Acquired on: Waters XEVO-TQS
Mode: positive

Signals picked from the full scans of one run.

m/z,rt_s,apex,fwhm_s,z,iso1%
244.887,414,2.0e7,34,-,-
244.824,414,2.0e7,34,-,-
245.328,414,2.0e7,36,-,-
376.552,414,1.3e7,20,-,-
245.454,416,2.0e7,28,-,-
303.000,416,1.9e7,26,-,-
303.189,416,1.8e7,26,-,-
303.252,416,1.7e7,26,-,-
303.378,416,1.6e7,12,-,-
302.622,416,1.3e7,12,-,-
321.026,416,1.3e7,12,-,-
320.711,416,1.1e7,10,-,-
173.598,418,5.8e7,10,-,-
228.058,418,5.3e7,10,-,-
228.121,418,5.0e7,10,-,-
247.408,418,4.6e7,10,-,-
318.505,418,3.8e7,16,-,-
303.063,418,2.0e7,26,-,-
302.937,418,1.9e7,26,-,-
303.126,418,1.8e7,26,-,-
302.811,418,1.8e7,26,-,-
302.874,418,1.7e7,26,-,-
303.315,418,1.5e7,26,-,-
302.748,418,1.5e7,14,-,-
302.685,418,1.4e7,12,-,-
320.459,418,1.4e7,8,-,-
320.900,418,1.3e7,8,-,-
321.152,418,1.3e7,16,-,-
320.963,418,1.3e7,10,-,-
320.774,418,1.2e7,16,-,-
247.093,420,6.1e7,12,-,-
174.354,420,6.0e7,12,-,-
247.219,420,5.9e7,12,-,-
173.661,420,5.7e7,10,-,-
247.345,420,5.3e7,10,-,-
280.499,420,5.1e7,16,-,-
227.932,420,5.1e7,10,-,-
228.184,420,5.1e7,10,-,-
228.247,420,5.0e7,10,-,-
227.995,420,4.9e7,10,-,-
227.806,420,4.8e7,10,-,-
227.869,420,4.8e7,10,-,-
228.310,420,4.6e7,10,-,-
228.373,420,4.4e7,10,-,-
227.743,420,4.3e7,10,-,-
174.417,420,4.3e7,10,-,-
173.535,420,3.9e7,12,-,-
227.680,420,3.7e7,10,-,-
227.617,420,3.5e7,10,-,-
283.272,420,3.5e7,12,-,-
283.146,420,3.5e7,12,-,-
283.209,420,3.4e7,12,-,-
283.335,420,3.3e7,12,-,-
228.436,420,2.9e7,8,-,-
283.398,420,2.9e7,12,-,-
227.554,420,2.8e7,10,-,-
283.461,420,2.1e7,12,-,-
266.065,420,2.0e7,8,-,-
266.128,420,1.9e7,8,-,-
266.191,420,1.8e7,8,-,-
266.254,420,1.7e7,12,-,-
266.317,420,1.6e7,8,-,-
321.089,420,1.3e7,10,-,-
321.215,420,1.3e7,10,-,-
320.585,420,1.3e7,8,-,-
320.837,420,1.1e7,10,-,-
377.182,422,4.4e7,24,-,-
377.056,422,4.1e7,24,2,45
377.245,422,4.0e7,26,-,-
376.867,422,4.0e7,24,-,-
377.119,422,4.0e7,24,2,30
376.993,422,3.9e7,24,2,58
377.371,422,3.7e7,24,-,-
377.308,422,3.7e7,26,-,-
376.804,422,3.6e7,24,-,-
376.930,422,3.6e7,26,-,-
377.434,422,3.2e7,26,-,-
376.741,422,3.2e7,26,-,-
376.678,422,2.9e7,26,-,-
376.615,422,2.7e7,22,-,-
133.885,426,1.9e7,12,-,-
134.075,426,1.8e7,8,-,-
133.822,426,1.7e7,10,-,-
133.696,426,1.6e7,8,-,-
133.633,426,1.2e7,8,-,-
134.390,426,1.1e7,8,-,-
131.364,426,6.4e6,8,-,-
90.200,428,5.1e7,14,-,-
90.011,428,5.1e7,14,-,-
90.074,428,5.0e7,14,-,-
89.885,428,5.0e7,14,-,-
90.263,428,4.9e7,14,-,-
90.137,428,4.9e7,14,-,-
89.948,428,4.9e7,14,-,-
89.759,428,4.6e7,14,-,-
89.822,428,4.6e7,14,-,-
89.696,428,4.5e7,14,-,-
90.326,428,4.2e7,14,-,-
89.633,428,3.9e7,14,-,-
133.507,428,3.4e7,14,-,-
89.570,428,3.4e7,12,-,-
90.390,428,3.0e7,12,-,-
133.570,428,1.7e7,10,-,-
134.264,428,1.7e7,10,-,-
133.948,428,1.7e7,10,-,-
134.138,428,1.7e7,10,-,-
134.201,428,1.6e7,8,-,-
134.012,428,1.6e7,10,-,-
133.759,428,1.6e7,10,-,-
90.453,428,1.6e7,10,-,-
89.507,428,1.5e7,8,-,-
134.453,428,5.9e6,8,-,-
131.427,430,1.8e7,14,-,-
434.282,434,2.3e7,12,-,-
282.705,434,1.5e7,10,-,-
282.894,434,1.3e7,10,-,-
283.146,434,1.3e7,10,-,-
283.335,434,1.2e7,10,-,-
349.199,436,4.2e7,12,-,-
349.136,436,4.1e7,12,-,-
348.884,436,4.1e7,12,-,-
348.947,436,3.9e7,12,-,-
349.073,436,3.9e7,14,-,-
349.262,436,3.8e7,12,-,-
349.010,436,3.8e7,12,-,-
348.821,436,3.8e7,12,-,-
349.325,436,3.8e7,12,-,-
348.758,436,3.7e7,12,-,-
151.031,436,3.4e7,12,-,-
150.968,436,3.4e7,12,-,-
349.388,436,3.3e7,12,-,-
151.094,436,3.1e7,12,-,-
151.157,436,3.1e7,12,-,-
150.716,436,3.1e7,10,-,-
150.905,436,3.1e7,12,-,-
348.695,436,3.0e7,16,-,-
150.653,436,2.9e7,10,-,-
150.779,436,2.9e7,12,-,-
150.842,436,2.9e7,12,-,-
151.220,436,2.8e7,10,-,-
151.283,436,2.8e7,10,-,-
348.632,436,2.6e7,8,-,-
150.590,436,2.5e7,10,-,-
348.569,436,2.3e7,8,-,-
151.346,436,2.2e7,10,-,-
150.527,436,2.1e7,8,-,-
323.232,436,9.7e6,10,-,-
379.136,448,3.9e7,12,-,-
379.073,448,3.8e7,12,-,-
379.262,448,3.7e7,12,-,-
379.010,448,3.7e7,12,-,-
378.947,448,3.7e7,12,2,77
379.199,448,3.7e7,12,-,-
379.325,448,3.4e7,10,-,-
378.884,448,3.4e7,12,-,-
378.821,448,3.3e7,12,-,-
379.388,448,3.3e7,12,-,-
318.505,448,3.1e7,30,-,-
94.550,448,3.0e7,18,-,-
378.758,448,2.9e7,10,-,-
376.993,448,2.4e7,22,-,-
320.270,448,2.4e7,20,-,-
377.119,448,2.4e7,16,-,-
422.055,448,2.0e7,10,-,-
436.298,448,2.0e7,12,-,-
262.031,448,2.0e7,10,-,-
376.804,448,1.9e7,12,-,-
422.244,448,1.8e7,12,-,-
95.180,450,6.2e7,32,-,-
94.928,450,6.1e7,32,-,-
94.802,450,6.0e7,32,-,-
94.865,450,6.0e7,32,-,-
95.244,450,5.9e7,32,-,-
94.739,450,5.6e7,32,-,-
95.307,450,5.4e7,32,-,-
94.676,450,5.1e7,32,-,-
188.095,450,4.3e7,28,-,-
94.613,450,4.3e7,32,-,-
95.370,450,4.2e7,32,-,-
188.158,450,4.1e7,26,-,-
431.131,450,3.8e7,30,-,-
431.194,450,3.8e7,30,-,-
187.906,450,3.7e7,26,-,-
431.004,450,3.6e7,30,2,66
395.081,450,3.5e7,28,-,-
430.941,450,3.5e7,30,-,-
431.320,450,3.4e7,30,-,-
410.144,450,3.4e7,28,-,-
395.270,450,3.3e7,28,-,-
431.067,450,3.3e7,30,-,-
409.955,450,3.2e7,34,-,-
431.383,450,3.1e7,30,-,-
409.892,450,3.1e7,28,-,-
320.143,450,2.8e7,16,-,-
320.207,450,2.8e7,18,-,-
95.433,450,2.6e7,16,-,-
320.080,450,2.6e7,16,-,-
320.017,450,2.6e7,18,-,-
377.056,450,2.4e7,20,-,-
359.724,450,2.3e7,16,-,-
